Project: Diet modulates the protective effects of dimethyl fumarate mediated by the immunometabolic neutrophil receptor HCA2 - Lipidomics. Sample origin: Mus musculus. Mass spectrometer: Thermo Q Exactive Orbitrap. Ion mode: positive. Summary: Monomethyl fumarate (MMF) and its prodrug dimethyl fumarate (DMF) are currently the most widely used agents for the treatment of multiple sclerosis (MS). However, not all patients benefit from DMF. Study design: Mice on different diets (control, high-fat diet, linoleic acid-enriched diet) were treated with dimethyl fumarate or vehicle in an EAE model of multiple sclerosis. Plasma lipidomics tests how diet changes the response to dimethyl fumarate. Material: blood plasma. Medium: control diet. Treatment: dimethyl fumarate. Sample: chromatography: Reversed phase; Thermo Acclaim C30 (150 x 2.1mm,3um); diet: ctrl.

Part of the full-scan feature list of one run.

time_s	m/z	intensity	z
1029	606.619	3.4e5	1
1031	1054.299	1.1e6	1
1031	684.628	6.2e5	1
1031	644.635	3.1e5	1
1031	861.739	2.7e5	-
1035	915.706	1.1e7	1
1035	910.751	7.5e6	1
1035	952.773	8.4e5	1
1035	613.483	6.6e5	1
1035	951.777	4.0e5	-
1035	785.586	3.2e5	-
1036	870.695	4.2e6	1
1036	747.629	1.1e6	1
1036	931.679	1.1e6	1
1036	769.611	1.0e6	1
1036	938.786	4.2e5	-
1036	477.336	2.5e5	1
1036	875.712	2.5e5	1
1036	839.701	2.3e5	1
1038	733.614	4.6e5	1
1038	986.757	4.2e5	1
1038	976.774	3.8e5	1
1038	892.675	3.3e5	1
1038	751.623	2.9e5	1
1038	1008.740	2.4e5	1
1038	773.603	2.4e5	1
1040	690.637	2.8e6	1
1040	668.655	2.4e6	1
1040	650.645	4.0e5	-
1040	861.658	2.1e5	-
1041	618.618	5.6e6	1
1041	636.629	2.7e6	1
1041	1294.234	6.8e5	1
1041	600.608	6.5e5	1
1041	930.720	3.6e5	1
1041	674.585	3.1e5	1
1041	935.673	2.4e5	1
1041	1326.260	2.2e5	1
1044	939.760	9.2e5	1
1044	884.736	5.3e5	1
